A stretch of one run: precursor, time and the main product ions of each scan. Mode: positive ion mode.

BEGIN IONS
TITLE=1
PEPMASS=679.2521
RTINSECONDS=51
629.6041 49
395.0764 43
367.1391 61
366.1368 376
365.1336 999
338.1031 190
337.1947 65
337.1023 453
323.1927 45
END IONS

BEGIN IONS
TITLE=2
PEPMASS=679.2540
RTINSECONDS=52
613.1951 53
554.0132 53
491.2024 60
411.1866 55
366.1381 255
365.2825 51
365.1342 999
361.1496 49
344.1484 55
341.1270 49
339.1049 129
338.1047 266
337.1044 631
335.1861 51
279.0057 51
248.0736 51
194.9437 49
105.0315 75
END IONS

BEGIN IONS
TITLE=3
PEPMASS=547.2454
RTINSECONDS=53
526.9965 50
338.1067 69
337.1039 242
321.1017 56
289.2264 54
255.0808 71
233.0779 61
207.0999 48
206.0979 129
205.0968 999
189.0741 113
188.0689 638
186.0916 67
147.0618 106
146.0574 361
144.0790 61
118.0650 81
115.0522 98
END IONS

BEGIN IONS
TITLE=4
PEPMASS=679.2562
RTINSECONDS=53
568.6056 53
522.1675 65
452.9636 46
427.5078 51
424.0167 56
367.1364 46
366.1960 53
366.1364 406
365.1341 999
339.1025 51
338.1077 278
337.1026 702
288.9898 46
285.0545 46
225.0785 65
209.0730 46
193.0635 53
186.0048 49
END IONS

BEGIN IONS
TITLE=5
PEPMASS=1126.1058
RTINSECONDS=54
1034.1219 62
923.0135 58
922.0088 338
810.1936 51
789.9779 102
783.9926 62
679.3226 64
438.8037 67
410.1875 67
249.9372 49
206.1005 169
205.0963 870
189.0748 82
188.0690 999
147.0614 51
146.0593 151
143.0814 80
132.0795 60
END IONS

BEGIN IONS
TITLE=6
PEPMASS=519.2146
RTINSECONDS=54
498.4836 102
413.1847 75
375.6574 72
338.1135 81
337.1041 99
319.1453 81
313.1535 75
219.0525 69
206.0994 129
205.0958 999
189.0732 190
188.0691 692
170.0575 120
160.0717 69
146.0584 280
119.0736 72
118.0608 90
117.0547 75
END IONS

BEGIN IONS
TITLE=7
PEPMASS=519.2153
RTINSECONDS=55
507.9996 104
505.0419 97
365.1402 142
347.0535 112
338.1109 101
337.0977 123
229.9123 101
206.0984 209
205.0955 999
189.0695 168
188.0687 399
159.0973 104
147.0616 93
146.0584 440
144.0796 153
142.9388 101
132.0771 157
118.0624 231
END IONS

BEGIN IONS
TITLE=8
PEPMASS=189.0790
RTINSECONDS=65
187.0909 55
178.0971 46
170.0593 105
147.0621 175
146.0584 999
146.0358 42
145.0851 44
144.0793 237
143.0689 247
142.0636 77
139.0038 41
128.0494 50
119.0694 52
118.0633 316
117.0564 155
116.0582 61
115.0531 284
91.0502 93
END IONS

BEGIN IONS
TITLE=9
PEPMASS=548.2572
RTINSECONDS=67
526.2687 126
470.9870 119
365.1376 231
338.1044 148
337.1007 281
253.1122 101
206.0993 126
205.0958 794
189.0705 379
188.0685 999
170.0592 227
159.0912 184
147.0611 209
146.0581 390
144.0786 141
132.0721 126
130.0654 133
118.0669 155
END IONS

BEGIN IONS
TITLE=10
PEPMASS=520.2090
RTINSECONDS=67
509.9970 140
507.4843 78
365.1306 137
362.1226 93
337.0991 227
226.1544 81
207.0598 90
206.1001 302
205.0956 999
197.1288 78
189.0734 218
188.1096 72
188.0691 685
187.0093 72
163.0739 84
159.0901 87
147.0595 106
146.0595 224
END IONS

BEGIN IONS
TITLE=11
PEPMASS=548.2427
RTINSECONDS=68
546.5049 66
543.7708 63
509.4750 63
365.1386 74
338.1049 74
337.1008 103
281.1219 60
229.1533 60
206.0984 158
205.0951 894
197.9057 68
188.0687 999
155.0533 63
150.0636 71
147.0540 60
146.0580 431
144.0798 129
118.0636 126
END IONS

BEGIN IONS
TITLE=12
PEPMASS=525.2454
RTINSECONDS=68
387.2322 84
377.1926 80
367.1289 84
366.1353 247
365.1335 999
351.6893 95
337.1006 144
318.0771 76
263.0739 76
248.9606 87
229.9214 87
227.1113 76
226.0639 76
224.1042 91
199.0625 95
194.0952 87
157.0152 103
144.0748 80
END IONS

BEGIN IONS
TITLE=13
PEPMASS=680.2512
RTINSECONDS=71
512.0677 52
406.1509 50
369.0971 54
367.1358 59
366.1387 464
365.7664 48
365.1346 999
345.1710 48
341.1346 50
338.1035 274
337.1034 555
271.0632 48
239.0881 52
217.0768 54
212.0996 57
211.0672 54
188.0631 57
143.0720 54
END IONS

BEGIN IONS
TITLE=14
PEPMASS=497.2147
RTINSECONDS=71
440.1834 61
365.1308 164
339.1061 133
338.1057 225
337.1034 999
310.0547 69
295.1738 67
257.0848 69
205.0971 155
189.0733 64
183.1014 67
160.9887 58
158.0608 58
149.9857 67
147.0661 58
146.0672 67
111.0508 69
105.0295 64
END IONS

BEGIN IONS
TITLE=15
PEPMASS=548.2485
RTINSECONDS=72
374.0062 80
338.0983 131
337.1032 250
280.1993 77
229.9335 93
206.0971 368
205.1333 77
205.0959 999
188.0712 733
170.0580 131
163.0765 80
160.0820 83
146.0579 301
144.0777 125
136.9186 80
133.0840 118
130.0670 83
118.0662 144
END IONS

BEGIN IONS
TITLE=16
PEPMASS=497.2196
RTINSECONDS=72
366.1315 65
365.1367 105
359.1011 69
338.1041 259
337.1020 999
303.0891 69
301.0092 65
280.1161 75
229.1142 65
209.9911 72
205.0972 246
183.0974 102
175.0328 79
146.0648 65
143.1052 65
132.0814 82
125.0931 65
110.0703 92
END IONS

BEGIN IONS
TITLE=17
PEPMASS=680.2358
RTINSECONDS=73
678.3152 46
677.2203 46
652.0855 46
635.0034 50
542.2188 44
445.9121 44
367.1451 67
366.1404 426
365.1885 56
365.1340 999
338.1073 153
337.1037 573
311.0390 56
293.0427 48
269.9514 48
244.7250 42
237.0573 42
146.0551 54
END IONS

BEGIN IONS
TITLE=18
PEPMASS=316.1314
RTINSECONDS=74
299.0838 60
274.0960 60
248.0141 42
245.0268 48
201.1041 52
186.0726 44
183.0957 69
180.0953 56
178.0931 133
177.0901 121
176.1973 46
157.0825 200
151.0638 46
150.0606 87
149.0583 999
146.0623 50
105.0333 233
96.9670 58
END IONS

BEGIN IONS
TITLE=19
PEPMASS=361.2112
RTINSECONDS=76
263.0771 59
249.0924 57
245.0735 53
231.1137 53
230.1117 116
209.0357 47
205.1618 47
193.0773 47
188.0688 55
164.0787 150
163.0738 999
156.0451 45
149.0254 47
146.0599 53
140.0465 83
118.0642 73
106.0362 67
105.0326 491
END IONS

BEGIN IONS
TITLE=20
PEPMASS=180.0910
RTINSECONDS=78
180.0938 999
178.0884 672
171.0828 545
165.0860 454
159.9645 636
157.9982 400
151.0222 418
144.1093 654
143.1060 472
141.9547 745
141.0223 490
138.0538 418
133.0496 490
125.0920 381
124.0524 381
123.0800 509
95.9692 400
95.0482 363
END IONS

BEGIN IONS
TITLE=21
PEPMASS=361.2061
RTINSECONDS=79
361.2054 53
350.8453 47
345.1325 74
318.1231 47
296.1137 51
282.1494 47
251.0762 44
245.0679 44
230.1127 89
195.0686 61
181.0892 46
180.0873 46
164.0775 167
163.0737 999
140.0473 82
119.0818 44
109.0277 42
105.0321 275
END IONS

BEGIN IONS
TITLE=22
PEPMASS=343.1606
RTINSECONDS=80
341.2566 43
341.1600 43
296.1273 71
266.0781 46
256.0306 48
221.0609 43
184.0986 132
183.0983 821
181.0803 128
167.0662 44
164.0779 155
163.0736 999
145.1650 44
106.0409 46
105.0316 432
END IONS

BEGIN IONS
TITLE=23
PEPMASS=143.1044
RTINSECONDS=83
143.1054 694
141.0469 141
134.0398 86
127.0978 82
126.0989 96
125.0946 999
118.0448 179
113.0922 124
109.0464 96
107.0845 539
107.0234 72
104.0068 89
98.1039 86
98.0704 79
97.0979 76
97.0624 151
95.0715 100
91.0578 106
END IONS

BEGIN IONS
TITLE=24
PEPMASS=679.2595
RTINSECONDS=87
646.1495 49
587.5587 53
559.5259 51
453.8868 49
434.0401 49
372.1209 51
367.1423 79
366.1390 265
365.1353 999
363.3257 60
339.1054 60
338.1067 156
337.1031 748
336.1772 49
330.0088 60
275.1572 51
263.0064 60
243.0455 53
END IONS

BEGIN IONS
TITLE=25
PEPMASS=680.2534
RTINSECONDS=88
578.0314 40
383.0984 54
372.0940 42
367.1473 73
366.1362 239
365.1334 999
338.1071 136
337.1036 671
END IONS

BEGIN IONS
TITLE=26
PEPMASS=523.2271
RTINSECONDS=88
510.0184 62
467.5721 72
366.1357 174
365.1333 999
360.1607 64
350.1012 70
345.0492 62
337.1080 126
311.2988 67
306.0732 64
281.0087 64
280.0796 59
250.0473 59
225.1771 64
225.1085 83
183.1122 62
130.0534 67
95.0115 62
END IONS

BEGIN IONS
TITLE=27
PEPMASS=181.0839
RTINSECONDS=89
181.0812 999
179.0859 203
170.0735 165
166.0887 188
164.0427 195
161.0896 173
159.9768 278
155.1028 173
147.0420 225
143.1065 165
142.0631 158
141.9560 293
124.0392 210
123.0395 158
119.0724 180
113.9653 188
111.9661 158
97.9673 383
END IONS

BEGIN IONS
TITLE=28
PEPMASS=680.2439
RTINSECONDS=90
383.0943 53
368.1391 41
366.1393 261
365.1346 999
339.1132 53
338.1052 93
337.1023 505
END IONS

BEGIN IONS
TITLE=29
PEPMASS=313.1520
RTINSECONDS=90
311.2566 88
311.1438 45
288.1557 45
276.1341 52
270.2096 50
267.0553 92
254.1636 52
253.0927 47
216.9040 45
200.0764 47
191.0687 59
186.0862 61
182.0806 59
177.0892 153
154.1189 52
151.9816 50
149.0582 999
105.0321 485
END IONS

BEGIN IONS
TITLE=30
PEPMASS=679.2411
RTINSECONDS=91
366.1393 189
365.1340 999
338.1070 87
337.1037 522
END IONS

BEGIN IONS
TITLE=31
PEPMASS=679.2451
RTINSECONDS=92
591.0188 54
535.0439 52
505.4756 48
383.0924 45
367.1353 82
366.1396 387
365.1342 999
353.1171 45
340.1094 61
339.1069 54
338.1046 205
337.1030 556
287.0868 48
261.1556 45
243.0950 50
228.0682 56
194.8799 45
142.0228 52
END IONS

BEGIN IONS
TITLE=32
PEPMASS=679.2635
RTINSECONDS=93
675.9019 42
512.1622 43
433.1415 50
381.9453 47
367.1381 58
366.1382 266
365.1341 999
365.0784 50
339.1096 57
338.1080 184
337.1042 643
151.0320 42
125.0976 60
END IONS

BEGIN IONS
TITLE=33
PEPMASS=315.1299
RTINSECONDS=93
313.1615 147
309.7921 42
305.1660 40
299.1309 44
292.9270 40
272.0395 50
178.0938 46
177.0895 220
159.0772 40
151.0686 44
150.0613 156
149.0580 999
106.0370 69
105.0337 303
97.0630 44
END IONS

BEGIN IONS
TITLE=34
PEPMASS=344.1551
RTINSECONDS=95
342.1817 50
299.0891 52
287.0967 50
272.0886 52
225.1232 50
221.0757 55
207.0283 50
192.8811 52
187.0338 55
183.0959 50
181.0535 70
165.0857 75
164.0764 196
163.0746 999
137.0954 52
110.0703 50
106.0337 114
105.0330 604
END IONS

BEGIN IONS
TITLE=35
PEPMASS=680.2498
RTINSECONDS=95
672.8244 45
668.0678 54
618.1874 45
591.1442 49
523.5630 47
461.0002 47
396.0175 43
383.0953 64
367.1407 75
366.1379 376
365.1971 45
365.1328 999
358.2236 43
338.1063 159
337.1021 713
275.0745 45
230.0509 43
163.0705 52
END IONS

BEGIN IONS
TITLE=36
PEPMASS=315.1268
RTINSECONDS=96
313.1592 104
313.0100 47
296.2881 47
281.1350 53
265.0898 61
247.0819 51
216.0087 49
215.0572 51
181.0823 75
178.0918 116
177.0877 258
157.0848 51
151.0619 49
150.0656 77
149.0585 999
137.0185 45
118.0829 51
105.0322 275
END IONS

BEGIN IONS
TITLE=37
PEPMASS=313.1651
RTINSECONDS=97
313.1628 179
311.1411 55
296.0760 57
264.9960 50
254.1032 62
248.0360 52
227.0333 55
216.0613 52
208.0938 50
177.0922 222
160.0515 50
155.0854 50
150.0605 92
149.0585 999
126.9925 50
121.0394 50
109.1004 55
105.0311 237
END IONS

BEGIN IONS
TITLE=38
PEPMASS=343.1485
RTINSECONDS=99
318.0738 59
314.0899 55
294.0679 69
285.0925 52
266.0976 55
183.0947 90
181.0491 55
177.0824 50
165.0781 62
164.1343 55
164.0759 147
163.0742 999
156.0739 62
152.9757 52
110.0698 109
109.8826 71
106.0345 97
105.0325 821
END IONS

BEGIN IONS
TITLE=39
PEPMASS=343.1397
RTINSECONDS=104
341.1817 51
165.0792 50
164.0775 119
163.0746 999
106.0057 41
105.0320 259
END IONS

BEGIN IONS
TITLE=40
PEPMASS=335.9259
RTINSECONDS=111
335.9233 822
331.9241 721
331.6709 809
326.9242 468
317.0956 430
298.1322 417
281.0918 367
253.0894 658
240.0604 544
228.0621 341
211.1537 341
199.0699 443
150.0611 784
149.0583 999
129.0992 519
122.0719 367
110.0702 341
105.0281 430
END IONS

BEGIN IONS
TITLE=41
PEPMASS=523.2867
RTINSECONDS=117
523.2849 999
507.4959 158
467.5589 95
463.1954 121
429.0877 95
337.1035 114
331.1183 88
321.1037 99
321.0482 88
310.1491 95
303.0895 213
292.0828 147
281.1252 92
226.1550 147
223.0931 209
129.1010 198
127.0374 88
125.0775 103
END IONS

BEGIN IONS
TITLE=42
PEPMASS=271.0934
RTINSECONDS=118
271.0934 146
254.1483 55
253.0825 109
247.0571 57
245.0299 57
230.0854 83
229.0809 999
215.0631 70
209.0587 55
183.0731 131
177.1248 66
139.0857 243
139.0387 83
138.0765 85
137.0565 70
121.0751 103
105.0438 74
105.0295 52
END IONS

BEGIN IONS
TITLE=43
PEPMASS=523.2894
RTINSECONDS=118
523.2830 999
521.2094 118
515.2171 122
498.4865 144
486.3719 100
451.9782 107
446.0927 92
382.6722 96
378.1585 100
365.1335 177
337.0999 361
310.0545 184
292.0847 100
291.0823 125
287.1507 92
223.0923 177
139.0358 147
129.1017 199
END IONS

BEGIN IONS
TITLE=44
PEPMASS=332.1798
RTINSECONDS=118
332.1782 385
330.2006 83
316.1261 169
315.1215 113
300.1507 80
298.1254 77
272.1017 69
266.0879 77
208.1082 69
200.0735 89
151.0344 122
150.0636 252
149.0579 999
139.0359 69
129.1040 113
120.0809 169
106.0343 69
105.0315 141
END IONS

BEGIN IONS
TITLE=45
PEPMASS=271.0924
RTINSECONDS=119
271.0933 105
252.0789 72
246.0641 72
236.0573 75
230.0806 196
229.0793 999
212.0907 84
191.1345 69
184.0090 81
183.0753 160
139.0840 99
138.0762 153
124.0639 72
121.0731 132
111.0905 69
109.0755 69
106.0515 120
105.0414 105
END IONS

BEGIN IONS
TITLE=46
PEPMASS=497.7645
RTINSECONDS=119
497.7620 999
427.8940 104
399.7372 104
352.7022 104
352.2095 104
337.1022 132
299.1449 261
298.1313 104
297.1285 169
291.0852 140
260.1700 104
232.0606 104
217.1000 124
207.0683 104
188.0657 108
177.0850 104
137.0604 128
120.0792 217
END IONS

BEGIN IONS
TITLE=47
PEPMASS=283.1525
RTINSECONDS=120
283.1504 999
229.0447 80
225.1171 77
213.2503 84
205.1844 70
203.1022 73
203.0824 73
201.1180 77
181.0490 66
151.0343 66
149.0714 73
139.0365 101
135.0105 80
133.0862 73
129.0846 94
125.0708 73
105.0294 77
103.0522 73
END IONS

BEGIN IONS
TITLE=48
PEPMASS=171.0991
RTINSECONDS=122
171.0982 999
169.0869 22
169.0479 264
166.9891 21
155.0358 30
152.0804 22
142.0582 40
141.0530 226
140.0347 25
129.0575 21
126.0303 60
125.0602 22
123.0777 22
121.0503 40
112.0447 38
111.0060 56
109.0277 68
107.0833 21
END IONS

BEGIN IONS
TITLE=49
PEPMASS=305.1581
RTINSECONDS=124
305.1559 938
303.0861 112
285.2737 72
273.1083 72
266.0812 59
243.1040 59
221.0460 77
213.0955 66
200.0762 68
183.0770 55
169.0223 59
155.0365 57
152.0575 90
138.0606 125
137.0583 999
122.0346 219
107.0469 59
94.0385 83
END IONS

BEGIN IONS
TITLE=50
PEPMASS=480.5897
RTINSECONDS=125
480.5868 999
474.5756 81
385.2698 42
381.1630 41
365.1898 54
352.1621 65
334.1468 41
254.0936 42
253.0912 113
220.1136 42
189.0860 45
187.1084 43
171.0749 45
169.0984 55
159.1106 100
129.1017 246
126.0563 50
110.0707 91
END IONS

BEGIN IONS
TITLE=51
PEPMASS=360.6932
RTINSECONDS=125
360.6927 278
356.6902 246
356.4384 478
356.1897 637
345.1271 140
298.1418 151
280.1242 278
270.1425 235
253.0920 262
181.0499 164
167.0688 447
164.0743 116
163.0743 999
159.1127 267
130.1087 114
129.1003 344
110.0692 317
105.0322 304
END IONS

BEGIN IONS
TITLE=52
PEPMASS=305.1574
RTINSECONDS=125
305.1560 442
274.1111 50
273.1096 45
152.0591 63
139.0636 52
138.0622 156
137.0585 999
122.0349 113
94.0416 59
END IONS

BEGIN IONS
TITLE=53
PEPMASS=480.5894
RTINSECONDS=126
480.5871 999
478.2529 61
477.9159 53
475.2553 70
474.9181 60
474.5799 106
474.2373 98
457.1919 43
431.1947 45
352.1616 43
337.1043 46
333.1620 46
253.0902 49
187.1045 57
152.0648 53
137.0571 40
129.0995 73
114.0542 49
END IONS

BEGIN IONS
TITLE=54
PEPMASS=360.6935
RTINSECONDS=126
356.4413 193
356.1913 187
348.1878 99
345.1255 81
345.0899 81
343.1506 101
309.1345 68
247.0851 70
186.1221 77
181.0504 130
171.0998 114
168.0684 99
167.0676 285
164.0757 97
163.0743 999
137.0582 103
129.0999 79
105.0335 246
END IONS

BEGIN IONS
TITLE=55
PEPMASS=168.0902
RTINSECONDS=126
168.0886 854
166.1416 127
165.9836 70
151.1151 118
151.0694 113
150.1189 189
149.1155 999
139.0741 73
134.0398 62
131.1063 164
125.0583 145
123.1153 67
123.0475 70
121.0482 81
120.0201 83
117.0892 194
111.0528 70
111.0100 75
END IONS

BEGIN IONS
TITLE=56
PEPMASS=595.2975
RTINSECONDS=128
595.2919 999
575.3379 82
570.2371 79
529.6672 82
522.7670 103
522.2649 89
521.7614 155
472.9953 82
370.2200 92
365.1401 160
344.1424 113
338.1034 97
299.1352 95
283.1538 371
251.0918 82
189.0840 82
186.1225 113
185.0823 97
END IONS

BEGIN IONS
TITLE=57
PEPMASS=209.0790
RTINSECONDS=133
209.0770 999
195.0628 61
194.0545 104
193.0866 86
193.0421 82
189.0918 61
185.1218 55
178.0596 130
169.1214 65
165.0906 59
165.0550 69
151.0734 96
149.1321 75
149.0583 118
147.0466 55
125.0552 55
120.0802 65
105.0324 82
END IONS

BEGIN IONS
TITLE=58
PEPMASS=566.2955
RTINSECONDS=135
566.2928 999
539.1117 41
518.1328 42
466.2783 39
411.2467 40
386.1620 36
365.1308 97
337.1065 79
321.1560 42
281.0995 36
267.1223 33
252.1235 45
251.1236 349
241.0346 35
239.1496 33
228.9695 39
181.1024 33
115.0862 57
END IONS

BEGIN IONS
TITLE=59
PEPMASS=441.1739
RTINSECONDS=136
441.1735 999
438.1580 76
419.2074 91
333.1918 85
319.2622 72
302.0859 82
289.0612 151
252.1301 72
251.1254 72
241.1453 88
225.1081 113
216.0875 135
185.0406 72
159.0720 72
144.0437 72
132.1063 88
110.0612 85
98.9742 82
END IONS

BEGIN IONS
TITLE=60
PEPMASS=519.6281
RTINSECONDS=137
519.6253 999
517.1977 88
498.4909 100
486.2708 71
439.5284 74
398.2321 76
337.1035 81
328.1654 90
299.2166 71
251.1235 112
241.1458 66
227.0662 112
215.1330 85
201.1209 90
197.0701 71
171.1172 85
134.0444 74
129.0997 185
END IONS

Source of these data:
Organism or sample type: Homo sapiens
Acquired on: maXis
Study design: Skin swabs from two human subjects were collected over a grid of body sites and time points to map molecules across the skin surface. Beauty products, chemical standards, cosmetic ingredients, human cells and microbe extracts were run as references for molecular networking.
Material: skin swab
Project: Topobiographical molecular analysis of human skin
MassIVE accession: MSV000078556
